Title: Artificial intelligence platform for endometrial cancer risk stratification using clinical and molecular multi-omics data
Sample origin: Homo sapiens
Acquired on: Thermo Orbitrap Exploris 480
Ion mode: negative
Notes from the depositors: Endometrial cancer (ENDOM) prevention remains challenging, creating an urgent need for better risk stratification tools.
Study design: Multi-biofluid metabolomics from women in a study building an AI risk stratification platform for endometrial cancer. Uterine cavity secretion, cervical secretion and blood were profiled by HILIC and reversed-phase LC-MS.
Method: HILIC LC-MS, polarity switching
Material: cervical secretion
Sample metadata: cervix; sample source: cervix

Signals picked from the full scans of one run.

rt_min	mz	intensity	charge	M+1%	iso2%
3.33	437.268	1.1e5	-	-	-
3.35	173.046	8.9e5	-	-	-
3.35	326.198	7.0e5	-	-	-
3.35	219.039	3.6e5	-	-	-
3.35	76.970	3.3e5	-	-	-
3.35	192.894	2.2e5	-	-	-
3.35	111.930	2.1e5	-	-	-
3.35	241.218	2.0e5	-	-	-
3.35	227.068	2.0e5	-	-	-
3.35	254.961	1.8e5	-	-	-
3.35	206.021	1.2e5	-	-	-
3.35	870.558	1.2e5	-	-	-
3.36	178.051	1.5e6	-	-	-
3.36	896.588	7.7e5	-	-	-
3.36	223.020	4.6e5	-	-	-
3.36	214.876	2.6e5	-	-	-
3.36	88.004	2.3e5	-	-	-
3.36	403.000	2.3e5	-	-	-
3.36	145.051	2.1e5	-	-	-
3.36	178.984	1.8e5	-	-	-
3.36	254.034	1.8e5	-	-	-
3.36	231.078	1.7e5	-	-	-
3.36	363.120	1.5e5	-	-	-
3.37	871.691	8.7e5	1	70	28
3.37	797.654	8.3e5	1	52	25
3.37	113.025	4.9e5	-	-	-
3.37	659.514	4.2e5	-	-	-
3.37	90.028	3.2e5	-	-	-
3.37	347.003	2.5e5	-	-	-
3.37	942.612	2.4e5	-	-	-
3.37	337.078	2.3e5	-	-	-
3.37	920.631	2.1e5	-	-	-
3.37	482.186	1.9e5	-	-	-
3.37	134.061	1.5e5	-	-	-
3.37	299.187	1.4e5	-	-	-
3.38	909.550	8.2e5	1	56	-
3.38	72.009	5.6e5	-	-	-
3.38	869.676	5.3e5	1	61	-
3.38	291.072	4.6e5	-	-	-
3.38	795.639	4.2e5	1	61	-
